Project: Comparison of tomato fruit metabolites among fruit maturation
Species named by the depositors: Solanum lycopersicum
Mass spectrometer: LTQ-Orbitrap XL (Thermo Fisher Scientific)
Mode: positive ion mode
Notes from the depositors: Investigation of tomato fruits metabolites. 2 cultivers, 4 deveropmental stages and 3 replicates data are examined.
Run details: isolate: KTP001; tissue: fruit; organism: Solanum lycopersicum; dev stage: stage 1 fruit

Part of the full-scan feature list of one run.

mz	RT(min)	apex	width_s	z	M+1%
475.192	1.54	4.4e4	5	-	-
1488.995	1.54	4.0e4	9	-	-
229.143	1.54	3.5e4	62	-	-
294.118	1.56	2.2e5	7	1	14
276.108	1.56	1.2e5	9	-	-
206.026	1.56	4.5e4	19	-	-
278.087	1.56	3.8e4	9	-	-
658.113	1.56	3.5e4	16	-	-
148.080	1.58	3.7e4	22	-	-
457.030	1.58	3.3e4	12	-	-
219.027	1.60	7.6e4	33	-	-
139.050	1.60	6.0e4	8	-	-
397.056	1.60	5.4e4	29	-	-
578.217	1.60	5.1e4	14	-	-
129.055	1.60	4.0e4	42	-	-
223.118	1.60	3.6e4	10	-	-
179.070	1.62	3.5e4	10	-	-
136.062	1.65	2.6e5	8	-	-
339.155	1.65	1.6e5	8	1	12
241.155	1.65	9.4e4	20	-	-
328.125	1.65	9.1e4	9	-	-
199.261	1.67	6.7e4	5	-	-
578.156	1.67	4.7e4	12	-	-
116.034	1.67	4.3e4	39	-	-
269.101	1.67	3.8e4	9	-	-
578.233	1.67	3.8e4	5	-	-
578.279	1.69	5.1e4	11	-	-
360.150	1.69	4.5e4	34	-	-
578.372	1.69	3.8e4	14	-	-
124.039	1.71	4.2e4	25	-	-
578.466	1.71	3.3e4	10	-	-
267.097	1.74	5.5e4	8	-	-
181.122	1.74	4.7e4	55	-	-
149.081	1.74	4.0e4	11	-	-
253.128	1.74	3.4e4	14	-	-
199.256	1.76	6.9e4	10	-	-
189.039	1.76	6.5e4	21	-	-
229.155	1.76	6.5e4	13	-	-
205.028	1.76	4.7e4	13	-	-
110.060	1.76	3.9e4	49	-	-
578.207	1.76	3.6e4	18	-	-
139.112	1.76	3.4e4	44	-	-
113.964	1.76	3.3e4	20	-	-
104.107	1.78	1.3e5	45	-	-
322.107	1.78	6.7e4	11	-	-
284.134	1.78	6.5e4	10	-	-
371.316	1.78	6.1e4	56	-	-
200.044	1.78	5.8e4	41	-	-
336.122	1.78	4.7e4	10	-	-
578.301	1.78	3.8e4	24	-	-
267.107	1.78	3.7e4	10	-	-
322.055	1.81	6.3e4	12	-	-
139.531	1.81	4.3e4	33	-	-
151.039	1.81	3.6e4	10	-	-
213.112	1.81	3.4e4	51	-	-
327.075	1.83	5.4e4	7	-	-
280.995	1.86	6.2e4	48	-	-
327.069	1.86	5.2e4	7	-	-
578.268	1.86	4.2e4	9	-	-
512.197	1.86	3.5e4	7	-	-
185.117	1.88	3.3e4	55	-	-
315.048	1.91	3.8e4	13	-	-
578.174	1.91	3.6e4	13	-	-
171.065	1.91	3.3e4	20	-	-
277.092	1.93	1.5e5	12	1	12
115.039	1.93	1.4e5	15	-	-
109.101	1.93	4.4e4	32	-	-
178.036	1.93	3.9e4	53	-	-
182.129	1.93	3.5e4	14	-	-
578.041	1.93	3.4e4	12	-	-
130.526	1.95	9.7e4	49	-	-
251.034	1.95	6.7e4	49	-	-
327.053	1.95	5.4e4	18	-	-
240.134	1.95	4.6e4	15	-	-
578.018	1.95	3.8e4	12	-	-
578.053	1.95	3.6e4	26	-	-
219.134	1.95	3.3e4	15	-	-
199.096	1.98	1.9e5	15	1	13
217.107	1.98	1.8e5	15	1	12
298.150	1.98	8.7e4	13	-	-
199.259	1.98	7.5e4	25	-	-
111.080	1.98	5.4e4	35	-	-
174.076	1.98	4.6e4	27	-	-
139.075	1.98	4.2e4	40	-	-
325.113	2.00	2.4e5	13	1	10
473.106	2.00	5.9e4	13	1	22
273.073	2.00	5.4e4	15	-	-
100.112	2.03	1.7e5	10	-	-
181.086	2.03	9.6e4	15	-	-
614.229	2.03	5.6e4	13	-	-
279.159	2.03	3.3e4	39	-	-
184.060	2.05	1.7e5	15	-	-
115.075	2.05	5.7e4	51	-	-
235.185	2.05	5.1e4	17	-	-
163.075	2.05	5.1e4	15	-	-
109.065	2.05	4.5e4	34	-	-
607.265	2.05	4.3e4	36	-	-
385.092	2.05	4.1e4	46	-	-
149.023	2.05	4.0e4	64	-	-
255.159	2.05	3.7e4	47	-	-
346.222	2.05	3.4e4	36	-	-
314.145	2.08	1.3e5	17	1	11
297.118	2.08	1.0e5	15	1	13
215.128	2.08	4.3e4	58	-	-
335.074	2.08	4.0e4	12	-	-
190.107	2.08	3.3e4	26	-	-
212.092	2.10	8.3e4	52	-	-
199.260	2.10	7.6e4	6	-	-
327.067	2.10	5.7e4	9	-	-
436.342	2.10	3.7e4	45	-	-
578.162	2.10	3.7e4	17	-	-
578.255	2.10	3.5e4	13	-	-
135.065	2.13	5.5e4	16	-	-
137.096	2.13	4.2e4	49	-	-
199.265	2.15	5.4e4	4	-	-
123.055	2.15	3.3e4	49	-	-
189.039	2.17	1.2e5	17	-	-
245.006	2.17	6.2e4	20	-	-
327.062	2.17	5.7e4	9	-	-
110.009	2.17	4.0e4	51	-	-
171.029	2.17	3.4e4	7	-	-
224.076	2.20	1.7e5	17	1	10
143.034	2.20	1.1e5	41	-	-
106.992	2.20	4.1e4	42	-	-
107.070	2.20	4.0e4	50	-	-
166.086	2.22	2.5e5	9	-	-
232.154	2.22	4.7e4	45	-	-
161.044	2.24	8.7e4	20	-	-
160.073	2.24	3.9e4	8	-	-
265.023	2.27	5.5e4	52	-	-
153.091	2.27	5.4e4	55	-	-
204.123	2.29	4.0e4	56	-	-
247.129	2.29	4.0e4	16	-	-
382.029	2.29	3.6e4	9	-	-
538.127	2.31	2.0e5	15	1	25
113.133	2.31	1.0e5	57	-	-
810.916	2.31	6.0e4	9	-	-
179.070	2.31	3.9e4	45	-	-
540.143	2.33	5.8e4	12	-	-
577.884	2.33	3.6e4	24	-	-
254.102	2.35	4.2e4	55	-	-
578.090	2.35	3.6e4	31	-	-
119.107	2.35	3.6e4	51	-	-
187.126	2.38	3.5e4	16	-	-
578.106	2.38	3.4e4	23	-	-
286.092	2.40	8.0e4	14	-	-
103.054	2.40	6.3e4	5	-	-
213.149	2.40	4.7e4	31	-	-
143.070	2.40	3.3e4	49	-	-
167.083	2.45	2.5e5	5	-	-
166.334	2.45	5.3e4	8	-	-
166.177	2.45	3.5e4	17	-	-
327.052	2.47	1.5e5	15	-	-
190.040	2.47	7.6e4	21	-	-
369.323	2.47	6.5e4	11	-	-
185.165	2.47	4.1e4	12	-	-
577.978	2.47	3.8e4	10	-	-
327.048	2.49	1.4e5	9	-	-
190.053	2.49	8.6e4	24	-	-
199.260	2.49	8.2e4	24	-	-
190.036	2.49	7.6e4	20	-	-
578.081	2.49	6.5e4	10	-	-
578.023	2.49	5.7e4	7	-	-
327.041	2.49	4.7e4	10	-	-
198.475	2.49	4.7e4	17	-	-
190.021	2.49	4.6e4	18	-	-
199.346	2.49	4.5e4	17	-	-
457.044	2.49	4.4e4	12	-	-
658.140	2.49	4.0e4	14	-	-
190.017	2.49	3.6e4	29	-	-
199.264	2.52	1.5e5	11	-	-
578.109	2.52	1.3e5	13	-	-
346.150	2.52	8.4e4	15	-	-
578.198	2.52	7.5e4	20	-	-
472.246	2.52	6.6e4	24	-	-
266.011	2.52	6.5e4	18	-	-
578.157	2.52	6.0e4	9	-	-
204.042	2.52	5.6e4	14	-	-
346.957	2.52	5.2e4	19	-	-
578.131	2.52	4.6e4	20	-	-
199.282	2.52	4.3e4	18	-	-
457.035	2.52	4.0e4	9	-	-
199.345	2.52	4.0e4	12	-	-
190.107	2.54	1.0e5	13	-	-
190.065	2.54	1.0e5	21	-	-
190.061	2.54	1.0e5	20	-	-
190.051	2.54	1.0e5	23	-	-
190.047	2.54	9.9e4	21	-	-
578.284	2.54	9.0e4	12	-	-
578.167	2.54	8.7e4	8	-	-
578.217	2.54	8.3e4	8	-	-
120.091	2.54	7.6e4	14	-	-
198.471	2.54	7.0e4	7	-	-
508.202	2.54	5.8e4	17	-	-
190.096	2.54	4.7e4	18	-	-
369.112	2.54	4.6e4	21	-	-
797.057	2.54	4.4e4	19	-	-
282.055	2.54	4.3e4	25	-	-
401.129	2.54	4.1e4	15	-	-
190.100	2.54	3.3e4	24	-	-
